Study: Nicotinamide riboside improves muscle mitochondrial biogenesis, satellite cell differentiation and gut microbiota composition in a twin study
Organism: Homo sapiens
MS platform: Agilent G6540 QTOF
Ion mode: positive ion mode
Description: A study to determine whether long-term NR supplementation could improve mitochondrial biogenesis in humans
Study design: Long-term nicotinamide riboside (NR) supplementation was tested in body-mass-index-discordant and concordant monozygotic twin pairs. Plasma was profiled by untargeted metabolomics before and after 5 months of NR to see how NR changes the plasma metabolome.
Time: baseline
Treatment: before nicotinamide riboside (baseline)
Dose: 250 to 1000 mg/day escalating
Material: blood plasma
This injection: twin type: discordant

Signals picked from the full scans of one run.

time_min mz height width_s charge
1.27 223.217 4.3e2 29 -
1.27 484.387 4.2e2 5 -
1.28 502.329 1.2e3 5 -
1.28 601.266 1.1e3 5 1
1.28 609.229 9.5e2 3 -
1.28 271.166 8.5e2 2 -
1.28 574.386 8.1e2 6 -
1.28 596.367 8.1e2 4 -
1.28 975.681 6.9e2 3 -
1.28 145.076 6.4e2 2 -
1.28 619.261 6.3e2 4 -
1.28 1030.686 5.8e2 3 -
1.29 185.078 1.3e3 5 -
1.29 1037.657 1.1e3 5 1
1.29 590.454 1.1e3 4 1
1.29 122.054 7.5e2 15 -
1.29 1096.601 6.2e2 2 -
1.29 156.113 5.8e2 5 -
1.29 243.207 5.1e2 5 -
1.29 169.133 4.2e2 8 -
1.29 394.314 4.0e2 6 -
1.30 566.453 1.6e3 4 -
1.30 128.082 1.3e3 3 -
1.30 466.331 9.8e2 5 -
1.30 628.500 7.7e2 39 -
1.30 574.317 7.0e2 2 -
1.30 1277.903 5.5e2 4 -
1.30 1253.905 5.5e2 3 -
1.30 257.221 4.8e2 15 -
1.30 137.115 4.6e2 13 -
1.31 595.254 1.1e3 4 1
1.31 585.230 8.1e2 4 -
1.31 153.138 6.0e2 4 -
1.31 152.071 6.0e2 4 -
1.31 1279.918 5.1e2 5 -
1.32 989.660 2.1e3 2 -
1.32 590.322 1.5e3 4 -
1.32 272.184 1.2e3 5 -
1.32 1136.673 9.8e2 3 -
1.32 606.294 8.3e2 2 -
1.32 1062.662 7.4e2 6 -
1.32 601.472 5.3e2 18 -
1.32 720.575 4.6e2 6 -
1.32 1301.903 4.6e2 4 -
1.32 237.233 4.1e2 7 -
1.32 214.179 3.9e2 4 -
1.33 1090.685 2.1e3 6 -
1.33 167.093 1.2e3 2 -
1.33 582.295 1.0e3 3 -
1.33 591.385 8.6e2 3 -
1.33 562.422 6.2e2 2 -
1.34 562.325 1.8e3 5 1
1.34 776.512 8.5e2 4 -
1.34 422.350 5.0e2 5 -
1.34 319.281 4.4e2 7 -
1.35 1059.744 4.4e2 6 -
1.35 72.044 4.2e2 6 -
1.36 136.047 1.4e3 4 -
1.36 1571.092 1.1e3 3 1
1.36 152.021 9.5e2 4 -
1.36 525.093 4.8e2 3 -
1.36 1084.668 4.7e2 4 -
1.36 242.224 4.2e2 4 -
1.36 582.425 4.2e2 4 -
1.37 1589.046 1.2e3 4 1
1.37 199.156 6.3e2 2 -
1.37 525.130 5.8e2 3 -
1.38 302.195 9.2e2 2 -
1.38 1085.657 9.0e2 6 -
1.38 416.313 7.2e2 2 -
1.38 243.285 5.4e2 8 -
1.38 623.287 4.9e2 4 -
1.38 283.102 4.1e2 4 -
1.39 1565.049 1.9e3 4 1
1.39 396.162 9.6e2 3 -
1.39 621.272 9.1e2 2 -
1.39 1587.022 8.7e2 3 1
1.39 534.350 7.8e2 4 -
1.39 339.289 6.0e2 3 -
1.39 1071.150 5.2e2 4 -
1.39 1081.651 4.9e2 2 -
1.39 532.335 4.4e2 8 -
1.40 585.271 2.2e3 3 1
1.40 217.014 1.4e3 6 -
1.40 1053.685 1.1e3 2 1
1.40 580.406 6.8e2 4 -
1.40 1585.012 6.7e2 2 -
1.40 1303.911 3.9e2 6 -
1.41 987.639 1.8e3 3 1
1.41 619.257 1.0e3 2 -
1.41 330.228 9.9e2 4 -
1.41 271.167 8.8e2 3 -
1.41 1051.670 7.0e2 2 1
1.41 219.012 6.0e2 5 -
1.41 521.048 5.3e2 6 -
1.41 534.388 4.8e2 4 -
1.41 521.239 4.1e2 6 -
1.42 1559.002 1.8e3 2 1
1.42 578.394 1.6e3 2 -
1.42 1104.604 1.1e3 2 1
1.43 1043.138 8.2e2 2 -
1.43 963.638 8.0e2 4 -
1.43 257.113 6.2e2 4 -
1.43 1279.914 5.5e2 7 -
1.43 1069.590 5.1e2 4 -
1.43 1277.900 4.8e2 6 -
1.43 148.111 3.9e2 7 -
1.44 1053.627 9.7e2 2 1
1.44 702.546 4.9e2 5 -
1.46 313.274 2.0e3 4 -
1.46 1030.133 1.4e3 3 1
1.46 1532.985 8.9e2 4 1
1.46 1253.900 5.9e2 5 1
1.46 283.238 5.0e2 3 -
1.47 1508.985 1.7e3 4 1
1.47 104.107 1.2e3 5 -
1.47 1019.135 1.2e3 3 1
1.48 595.256 1.5e3 4 1
1.48 1044.583 1.4e3 4 1
1.48 142.087 1.2e3 8 -
1.48 770.464 6.7e2 3 -
1.48 782.466 5.6e2 4 2
1.48 1035.636 5.3e2 4 1
1.48 1278.904 4.7e2 4 -
1.48 1484.989 4.7e2 2 -
1.49 1011.639 1.8e3 3 1
1.49 208.133 7.9e2 6 -
1.49 540.307 6.8e2 5 -
1.49 476.313 5.6e2 4 -
1.49 532.279 4.9e2 6 -
1.50 516.309 1.7e3 4 1
1.50 506.357 1.7e3 4 -
1.50 810.599 9.1e2 9 -
1.50 787.609 8.2e2 4 -
1.50 999.654 6.6e2 6 -
1.50 834.601 6.0e2 7 -
1.50 453.400 5.9e2 3 -
1.50 702.538 4.3e2 9 -
1.51 516.305 2.0e3 5 1
1.51 1001.664 1.7e3 4 1
1.51 975.643 1.1e3 3 1
1.51 220.134 5.2e2 2 -
1.52 504.306 1.3e3 5 -
1.52 640.316 1.1e3 4 -
1.52 574.316 8.0e2 7 -
1.52 59.060 5.0e2 7 -
1.52 440.382 4.8e2 4 -
1.52 111.091 4.1e2 5 -
1.53 492.307 2.2e3 4 -
1.53 333.301 6.8e2 5 -
1.53 170.128 4.5e2 6 -
1.53 213.145 4.5e2 4 -
1.53 283.174 4.4e2 11 -
1.53 385.349 3.8e2 6 -
1.54 139.123 1.5e3 5 -
1.54 493.304 9.0e2 6 -
1.54 175.003 7.0e2 2 -
1.54 711.100 6.7e2 4 -
1.54 813.010 5.8e2 6 -
1.54 679.505 5.6e2 5 -
1.54 515.412 4.5e2 4 -
1.54 271.164 4.3e2 4 -
1.55 181.085 1.6e3 4 -
1.55 159.028 1.3e3 3 -
1.55 537.534 1.0e3 8 -
1.55 301.118 5.0e2 7 -
1.55 119.035 4.6e2 2 -
1.55 709.099 3.8e2 4 -
1.56 480.342 1.8e3 4 1
1.56 658.510 1.0e3 23 -
1.56 354.339 5.6e2 6 -
1.56 242.221 5.2e2 10 -
1.56 358.090 4.9e2 2 -
1.56 156.113 3.9e2 10 -
1.57 60.080 1.6e3 3 -
1.57 506.264 1.2e3 3 -
1.57 146.027 1.1e3 5 -
1.57 226.180 8.2e2 19 -
1.57 111.055 6.9e2 12 -
1.57 382.137 5.8e2 6 -
1.57 262.253 5.7e2 5 -
1.57 688.522 4.2e2 7 -
1.57 142.096 3.9e2 5 -
1.57 133.104 3.8e2 8 -
1.58 935.609 7.9e2 3 -
1.58 239.149 7.4e2 12 -
1.58 109.076 7.0e2 8 -
1.58 146.061 6.1e2 4 -
1.58 381.341 5.8e2 10 -
1.58 289.293 4.9e2 9 -
1.58 171.148 4.5e2 7 -
1.58 243.209 4.5e2 7 -
1.58 365.345 3.9e2 7 -
1.59 923.013 9.4e2 51 -
1.59 266.222 8.8e2 6 -
1.59 336.314 8.7e2 20 -
1.59 500.301 5.4e2 3 -
1.59 710.206 4.9e2 56 -
1.60 464.283 1.2e3 4 1
1.60 172.098 6.0e2 5 -
1.60 181.132 5.0e2 12 -
1.60 347.233 4.5e2 4 -
1.60 391.291 3.9e2 6 -
1.60 234.100 3.9e2 10 -
1.60 269.150 3.8e2 2 -
1.61 136.050 6.3e2 34 -
1.61 104.106 4.2e2 4 -
1.62 466.291 8.5e2 4 -
1.62 148.112 5.9e2 4 -
1.62 208.169 4.8e2 10 -
1.63 540.363 1.5e3 4 -
1.63 678.326 7.0e2 3 -
1.63 312.157 6.9e2 14 -
1.63 301.185 5.9e2 5 -
1.63 386.128 4.6e2 4 -
1.63 119.089 4.1e2 12 -
1.63 672.532 4.0e2 5 -
1.64 279.132 1.3e3 3 -
1.64 454.331 7.3e2 4 -
1.64 59.072 6.6e2 4 -
1.64 371.167 5.2e2 3 -
1.64 585.227 5.0e2 6 -
1.64 484.406 4.4e2 8 -
1.64 364.143 4.3e2 13 -
1.65 496.421 2.2e3 99 -
1.65 428.386 6.5e2 12 -
1.65 498.403 5.4e2 6 -
1.65 214.183 4.0e2 10 -
1.66 199.130 8.7e2 4 -
1.66 358.094 5.8e2 7 -
1.66 352.319 3.8e2 2 -
1.67 585.476 6.4e2 26 -
1.67 157.133 5.9e2 17 -
1.67 300.201 4.6e2 7 -
1.67 162.126 4.3e2 8 -
1.68 466.329 1.5e3 4 -
1.68 285.297 8.4e2 13 -
1.68 234.223 5.7e2 6 -
1.68 193.147 4.6e2 7 -
1.68 174.126 4.4e2 6 -
1.69 312.326 1.2e3 13 -
1.69 251.156 4.4e2 8 -
1.69 153.102 4.2e2 7 -
1.70 777.695 9.8e2 4 -
1.70 365.342 4.9e2 5 -
1.70 289.290 4.9e2 5 -
1.70 59.060 4.2e2 12 -
1.70 780.546 4.1e2 4 -
1.71 453.397 9.5e2 27 -
1.71 130.097 7.1e2 3 -
1.71 347.315 4.4e2 9 -
1.71 364.312 4.2e2 2 -
1.71 702.532 4.1e2 8 -
1.72 464.314 1.6e3 4 1
1.72 244.191 1.5e3 16 -
1.72 385.352 6.0e2 7 -
1.72 145.985 5.4e2 15 -
1.72 257.222 5.1e2 16 -
1.72 181.170 4.6e2 4 -
1.72 319.284 4.4e2 19 -
1.72 230.175 4.2e2 4 -
1.73 548.276 1.2e3 4 -
1.73 276.196 1.2e3 47 -
1.73 245.150 9.2e2 4 -
1.73 440.278 8.6e2 4 -
1.73 154.072 4.7e2 5 -
1.73 356.191 4.1e2 6 -
1.74 708.493 5.2e2 3 -
1.75 302.197 1.4e3 5 -
1.75 645.497 4.0e2 7 -
1.76 524.275 1.0e3 5 1
1.76 243.185 9.9e2 4 -
1.76 316.320 5.4e2 16 -
1.76 191.079 5.3e2 3 -
1.76 244.262 5.0e2 10 -
1.76 157.169 4.0e2 16 -
1.77 504.306 1.1e3 5 -
1.77 221.093 9.1e2 4 -
1.77 540.242 4.9e2 2 -
1.77 372.272 4.6e2 21 -
1.77 237.233 4.0e2 12 -
1.77 462.264 3.9e2 6 -
1.78 378.323 7.0e2 18 -
1.78 195.149 6.0e2 9 -
1.78 410.348 5.3e2 16 -
1.78 210.164 3.9e2 6 -
1.79 512.335 2.2e3 6 1
1.79 483.325 7.1e2 4 -
1.80 438.298 2.3e3 4 1
1.80 528.301 1.6e3 4 -
1.80 243.286 6.8e2 7 -
1.80 513.415 6.0e2 7 -
1.81 266.113 8.1e2 6 -
1.81 262.253 7.7e2 6 -
1.82 277.199 5.1e2 7 -
1.82 301.118 4.1e2 3 -
1.83 134.118 1.1e3 3 -
1.83 409.374 7.6e2 7 -
1.83 111.091 5.4e2 20 -
1.83 428.383 5.0e2 10 -
1.83 279.168 4.7e2 4 -
1.83 170.129 4.3e2 4 -
1.83 484.409 4.2e2 6 -
1.84 226.082 1.7e3 4 -
1.84 364.140 4.7e2 4 -
1.84 242.225 4.4e2 3 -
1.84 251.185 4.0e2 8 -
1.85 537.539 1.0e3 4 -
1.85 337.143 8.8e2 35 1
1.85 133.062 6.4e2 4 -
1.85 180.088 5.7e2 2 -
1.85 708.503 4.8e2 6 -
1.85 780.554 4.2e2 17 -
1.86 195.187 7.2e2 3 -
1.86 257.224 5.8e2 9 -
1.86 229.196 5.3e2 26 -
1.86 119.089 4.5e2 7 -
1.86 354.340 4.0e2 12 -
1.87 500.275 1.6e3 5 -
1.87 227.175 1.1e3 27 -
1.87 157.134 8.4e2 3 -
1.87 162.127 6.8e2 13 -
1.88 260.070 1.4e3 4 -
1.88 145.133 1.1e3 3 -
1.88 139.050 7.3e2 10 -
1.88 131.162 5.9e2 6 -
1.88 300.203 5.1e2 6 -
1.89 538.351 1.0e3 6 1
1.89 242.223 5.4e2 4 -
1.89 293.075 4.9e2 2 -
1.89 199.180 4.4e2 12 -
1.89 347.312 3.9e2 7 -
1.90 322.286 7.3e2 11 -
1.90 287.171 5.7e2 6 -
1.90 675.674 4.7e2 7 -
1.91 199.083 1.1e3 4 -
1.91 282.279 7.8e2 14 -
1.91 226.179 7.4e2 5 -
1.91 538.539 6.9e2 11 -
1.91 346.128 3.9e2 12 -
1.92 143.154 7.6e2 7 -
1.92 312.156 5.7e2 13 -
1.92 111.055 5.5e2 5 -
1.93 626.301 1.7e3 4 -
1.93 312.326 1.0e3 10 -
1.93 203.064 8.0e2 6 -
1.93 396.358 3.9e2 18 -
1.94 313.155 6.0e2 6 -
1.94 536.329 4.3e2 10 -
1.94 462.319 4.3e2 5 -
1.94 440.375 3.9e2 4 -
1.95 175.079 1.3e3 3 -
1.95 497.424 9.8e2 25 -
1.95 239.150 7.6e2 14 -
1.95 272.234 5.9e2 16 -
1.95 702.538 5.8e2 15 -
1.95 126.110 5.0e2 7 -
1.95 176.142 4.8e2 3 -
1.95 301.117 3.9e2 6 -
1.96 299.138 8.4e2 7 -
1.96 530.319 7.6e2 6 1
1.96 784.585 5.5e2 10 -
1.97 564.249 1.2e3 4 1
1.97 206.116 5.5e2 5 -
1.97 381.340 5.5e2 26 -
1.97 1073.560 5.3e2 2 -
1.97 359.124 5.2e2 25 -
1.97 112.039 4.9e2 7 -
1.97 615.182 4.8e2 3 -
1.97 454.372 4.7e2 26 -
1.98 1051.578 1.3e3 3 1
1.98 570.258 7.3e2 4 1
1.98 89.059 4.5e2 6 -
1.98 351.333 4.2e2 8 -
1.99 364.341 2.2e3 16 -
1.99 550.288 1.3e3 7 1
1.99 364.310 7.1e2 5 -
1.99 235.119 6.5e2 3 -
1.99 242.219 5.8e2 4 -
1.99 440.385 5.0e2 7 -
1.99 546.354 4.2e2 7 -
1.99 282.276 4.1e2 5 -
2.00 1027.578 1.6e3 4 1
2.00 195.184 6.8e2 5 -
2.00 210.160 6.5e2 32 -
2.00 1049.563 5.0e2 2 -
2.00 141.103 4.3e2 10 -
2.02 352.165 2.1e3 4 -
2.02 540.247 1.3e3 5 -
2.02 1003.578 1.3e3 3 1
2.02 1025.560 8.2e2 2 -
2.02 548.332 7.0e2 3 -
2.02 428.381 6.8e2 16 -
2.02 546.255 6.4e2 6 -
2.02 195.148 5.6e2 7 -
2.02 174.124 5.2e2 5 -
2.02 290.108 4.8e2 7 -
2.02 232.156 4.4e2 4 -
2.02 223.217 4.2e2 4 -
2.02 484.284 4.0e2 4 -
